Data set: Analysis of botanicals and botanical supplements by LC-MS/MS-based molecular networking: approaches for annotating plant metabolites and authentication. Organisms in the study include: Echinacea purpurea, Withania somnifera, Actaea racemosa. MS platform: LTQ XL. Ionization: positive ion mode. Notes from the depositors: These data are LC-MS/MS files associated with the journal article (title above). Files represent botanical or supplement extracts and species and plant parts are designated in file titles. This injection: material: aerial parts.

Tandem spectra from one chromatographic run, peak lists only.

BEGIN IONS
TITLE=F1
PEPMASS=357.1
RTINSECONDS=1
267.0 21
268.1 15
268.9 100
285.0 2
286.9 8
341.2 5
END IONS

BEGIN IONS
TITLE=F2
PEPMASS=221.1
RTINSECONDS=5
72.8 100
133.0 4
136.9 10
147.2 5
152.9 3
161.0 6
163.1 4
165.1 5
179.0 8
193.1 10
203.0 16
204.4 6
205.1 90
206.1 23
207.0 4
221.1 9
END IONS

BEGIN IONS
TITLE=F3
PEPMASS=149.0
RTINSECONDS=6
80.9 3
92.8 12
105.0 2
107.1 15
120.9 18
130.9 2
132.9 100
149.0 13
END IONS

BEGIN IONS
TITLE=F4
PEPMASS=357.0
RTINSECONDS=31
267.0 23
268.1 25
268.9 100
286.9 7
341.0 8
END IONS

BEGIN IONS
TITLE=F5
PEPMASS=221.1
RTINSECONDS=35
72.8 100
136.9 5
147.0 2
164.9 6
174.9 5
179.0 8
192.5 4
193.1 8
203.0 15
205.0 83
206.0 14
207.0 4
220.9 7
END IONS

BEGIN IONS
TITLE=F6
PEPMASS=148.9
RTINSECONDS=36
80.9 4
93.0 12
106.9 23
120.9 22
130.8 7
132.9 100
148.8 18
END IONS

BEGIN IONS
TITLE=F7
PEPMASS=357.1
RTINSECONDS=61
267.0 23
267.9 13
269.0 100
286.9 9
341.0 6
END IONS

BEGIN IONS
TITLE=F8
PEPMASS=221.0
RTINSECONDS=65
72.9 100
109.0 3
132.9 2
137.0 7
165.0 10
175.1 4
179.1 9
193.2 10
203.0 11
204.1 11
205.0 89
206.1 11
207.0 8
221.0 7
END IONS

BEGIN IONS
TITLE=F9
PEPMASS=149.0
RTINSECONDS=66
81.0 2
93.0 9
106.9 19
120.9 17
131.0 4
132.9 100
148.9 17
END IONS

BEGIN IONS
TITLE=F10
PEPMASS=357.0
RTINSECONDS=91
267.0 21
267.9 13
269.0 100
287.0 8
341.0 5
END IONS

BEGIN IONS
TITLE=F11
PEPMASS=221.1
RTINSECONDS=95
72.8 100
94.9 2
123.0 4
132.8 4
136.9 4
147.1 3
151.2 2
152.9 2
161.1 5
165.0 4
175.0 3
178.1 2
179.1 7
192.9 12
203.2 4
205.0 85
206.1 18
207.0 6
221.0 10
END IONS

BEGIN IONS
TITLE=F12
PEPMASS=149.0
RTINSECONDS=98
80.9 4
92.8 8
106.9 13
121.0 22
131.0 3
132.8 100
148.9 14
END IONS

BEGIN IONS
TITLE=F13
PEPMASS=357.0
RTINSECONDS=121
267.0 18
268.1 14
268.9 100
286.1 3
286.9 9
338.9 2
341.1 7
END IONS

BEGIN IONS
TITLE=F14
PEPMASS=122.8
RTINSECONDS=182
56.8 4
66.9 3
80.9 30
81.8 14
85.7 1
92.9 2
94.3 7
94.9 23
114.0 1
122.8 100
END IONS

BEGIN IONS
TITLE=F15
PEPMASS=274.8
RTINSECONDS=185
122.7 28
190.9 100
206.7 61
END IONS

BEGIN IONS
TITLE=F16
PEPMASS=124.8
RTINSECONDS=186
64.9 28
69.1 5
80.9 40
81.8 11
82.8 10
83.7 6
92.8 15
96.9 61
107.0 50
124.9 100
END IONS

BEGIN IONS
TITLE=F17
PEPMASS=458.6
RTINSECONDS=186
206.8 14
290.7 100
374.6 19
END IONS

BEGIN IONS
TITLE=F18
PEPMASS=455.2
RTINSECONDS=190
149.2 5
190.9 5
206.9 9
216.9 21
234.3 22
237.3 6
245.0 20
251.7 4
273.1 24
276.2 37
284.1 29
293.1 76
303.5 12
309.3 9
310.0 6
324.0 7
327.0 14
340.2 3
342.2 10
345.9 16
366.1 30
368.9 9
371.3 5
372.9 4
375.1 13
381.1 4
390.1 16
391.1 29
397.1 9
401.2 25
408.9 35
413.7 5
427.2 4
432.7 25
437.4 100
446.8 37
END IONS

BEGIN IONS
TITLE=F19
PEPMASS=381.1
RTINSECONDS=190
152.0 7
167.0 6
170.6 4
185.3 13
191.3 9
199.9 6
201.3 5
219.2 27
223.8 5
226.2 7
227.0 4
234.0 15
235.0 18
249.0 11
252.8 16
263.4 4
268.8 10
277.2 14
287.4 11
289.8 11
298.2 17
315.5 4
319.3 38
321.1 7
323.2 21
327.3 12
335.0 10
337.1 10
341.2 5
345.4 12
347.6 8
351.0 4
362.2 16
363.2 100
364.2 5
368.6 30
END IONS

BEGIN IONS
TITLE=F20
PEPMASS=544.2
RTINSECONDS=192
363.2 14
364.1 28
380.3 8
381.1 45
382.1 100
397.2 4
500.3 4
522.1 2
526.2 7
END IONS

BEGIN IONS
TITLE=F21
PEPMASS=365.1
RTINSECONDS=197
184.9 22
192.8 2
194.9 2
203.0 60
213.9 100
215.0 5
233.0 3
245.0 10
251.0 3
263.1 4
265.0 2
273.1 2
275.1 36
279.2 6
281.1 2
293.1 3
301.0 3
305.0 23
319.1 2
329.0 2
333.1 3
347.1 38
365.2 6
END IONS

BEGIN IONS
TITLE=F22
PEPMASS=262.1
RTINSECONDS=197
118.0 9
129.9 4
133.0 3
196.0 5
216.0 51
226.0 11
234.1 28
244.0 100
245.0 3
END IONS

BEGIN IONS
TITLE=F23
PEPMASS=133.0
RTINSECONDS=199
56.8 9
60.9 2
72.8 18
75.0 2
84.8 38
86.9 17
88.9 5
90.9 3
96.8 10
102.9 8
105.0 12
112.5 8
114.9 100
115.9 5
132.9 9
END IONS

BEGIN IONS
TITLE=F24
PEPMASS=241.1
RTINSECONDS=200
69.7 3
83.9 30
97.9 3
112.9 2
121.0 2
128.0 35
135.1 3
144.0 19
148.9 3
151.0 3
151.9 5
154.1 4
154.9 4
158.0 6
168.1 7
169.0 5
177.1 5
177.8 4
178.9 2
181.3 4
195.2 13
196.1 100
197.0 7
198.1 4
199.2 7
200.0 10
205.0 8
210.0 4
211.0 9
213.1 9
218.0 2
223.0 50
224.1 2
241.1 28
END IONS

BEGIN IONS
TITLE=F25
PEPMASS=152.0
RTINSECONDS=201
70.7 3
86.0 2
95.9 6
96.8 3
98.0 3
105.9 31
107.9 8
108.9 14
110.0 10
110.8 8
119.8 9
123.3 17
123.9 51
130.0 16
131.0 30
133.8 100
134.9 14
137.2 6
140.4 4
142.7 4
151.9 73
END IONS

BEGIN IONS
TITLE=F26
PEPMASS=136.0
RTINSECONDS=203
89.9 3
90.9 12
107.9 5
118.9 100
135.8 23
END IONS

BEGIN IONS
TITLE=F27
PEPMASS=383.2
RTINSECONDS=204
203.0 11
217.1 7
221.1 9
227.0 5
245.1 11
263.1 46
299.1 3
329.1 3
347.1 11
348.2 4
365.1 100
END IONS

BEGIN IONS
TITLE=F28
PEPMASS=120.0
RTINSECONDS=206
59.8 1
73.9 16
91.9 4
92.9 6
99.7 1
101.9 44
102.8 2
119.9 100
END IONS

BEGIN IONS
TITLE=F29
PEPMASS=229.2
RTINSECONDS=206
69.9 19
86.0 3
86.9 3
113.9 8
115.9 27
118.8 2
123.9 3
125.9 3
132.0 5
141.9 100
143.0 3
156.9 3
158.9 2
169.9 9
172.9 5
180.9 5
183.0 15
183.9 2
185.0 7
187.0 9
188.0 4
193.0 13
197.1 3
198.7 3
201.0 80
202.1 2
208.4 4
211.0 64
212.2 11
229.2 7
END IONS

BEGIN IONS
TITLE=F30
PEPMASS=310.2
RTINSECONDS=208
120.0 6
132.0 4
165.9 10
178.0 6
195.2 4
213.0 6
244.0 11
246.0 3
250.1 6
251.1 2
264.1 33
266.1 3
267.9 2
269.0 3
274.1 7
278.1 2
281.5 2
282.2 4
292.1 100
293.1 4
END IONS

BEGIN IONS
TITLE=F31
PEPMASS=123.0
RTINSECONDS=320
56.8 10
67.2 3
78.9 3
80.9 49
94.8 38
104.9 9
123.0 100
END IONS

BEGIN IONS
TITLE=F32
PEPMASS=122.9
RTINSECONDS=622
66.9 4
78.8 7
80.9 44
81.8 1
93.1 1
94.3 3
95.0 28
104.9 11
123.0 100
END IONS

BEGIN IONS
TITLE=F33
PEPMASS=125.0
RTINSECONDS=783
81.0 6
82.9 11
96.9 32
106.8 100
125.0 12
END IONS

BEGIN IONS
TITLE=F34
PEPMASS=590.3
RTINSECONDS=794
194.0 2
197.1 7
251.2 4
255.1 5
262.9 7
281.2 8
384.2 6
415.3 2
450.4 2
470.3 20
488.4 27
508.3 4
510.4 2
526.4 7
536.4 22
554.4 82
572.4 100
END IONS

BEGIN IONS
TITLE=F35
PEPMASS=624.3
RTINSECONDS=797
217.0 2
279.2 4
295.0 3
313.2 7
331.1 19
349.1 3
449.1 2
465.3 3
483.3 32
501.2 100
519.3 23
606.2 13
END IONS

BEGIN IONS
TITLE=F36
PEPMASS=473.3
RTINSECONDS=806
171.0 4
177.2 4
239.1 3
243.1 2
247.2 4
249.2 3
265.1 8
267.3 8
269.3 6
277.0 3
283.2 44
285.1 5
291.2 3
293.2 3
301.2 14
307.3 6
321.0 3
325.2 10
343.3 4
355.5 5
373.3 5
383.2 5
391.1 4
393.2 5
398.4 4
401.2 16
409.3 12
414.9 3
419.2 44
427.5 3
437.3 88
450.8 3
455.2 100
455.9 3
463.8 3
464.5 3
END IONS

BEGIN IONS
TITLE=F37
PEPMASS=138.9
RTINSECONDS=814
68.9 5
78.7 6
81.1 3
93.0 24
94.8 20
96.9 57
97.9 42
111.0 36
120.9 100
139.0 28
END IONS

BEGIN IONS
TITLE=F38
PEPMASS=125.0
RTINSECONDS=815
68.9 3
80.9 4
82.8 5
96.9 36
104.3 4
105.0 2
106.8 100
124.9 12
END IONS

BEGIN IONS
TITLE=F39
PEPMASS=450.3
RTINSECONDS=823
132.3 6
133.1 25
146.2 8
155.0 25
177.0 67
195.2 4
199.0 39
221.1 100
223.1 6
240.0 4
242.0 6
243.1 78
248.1 5
265.1 44
283.1 6
286.8 20
288.2 3
308.6 4
327.1 3
343.9 5
359.4 9
362.2 3
370.5 16
371.3 3
390.1 4
395.2 6
397.0 7
404.5 6
406.3 30
414.2 10
415.1 5
428.4 15
432.3 28
433.3 5
435.0 3
441.0 15
END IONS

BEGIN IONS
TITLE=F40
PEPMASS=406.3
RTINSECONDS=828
123.8 3
133.0 55
146.0 8
154.9 41
168.1 8
177.0 78
194.9 3
199.0 82
199.6 3
221.0 100
223.2 5
239.0 5
243.1 51
244.1 2
265.0 41
275.9 2
287.1 3
309.1 11
311.2 3
328.2 2
353.0 3
362.2 18
365.0 3
370.4 3
375.3 3
384.1 31
388.4 14
392.8 3
397.3 7
END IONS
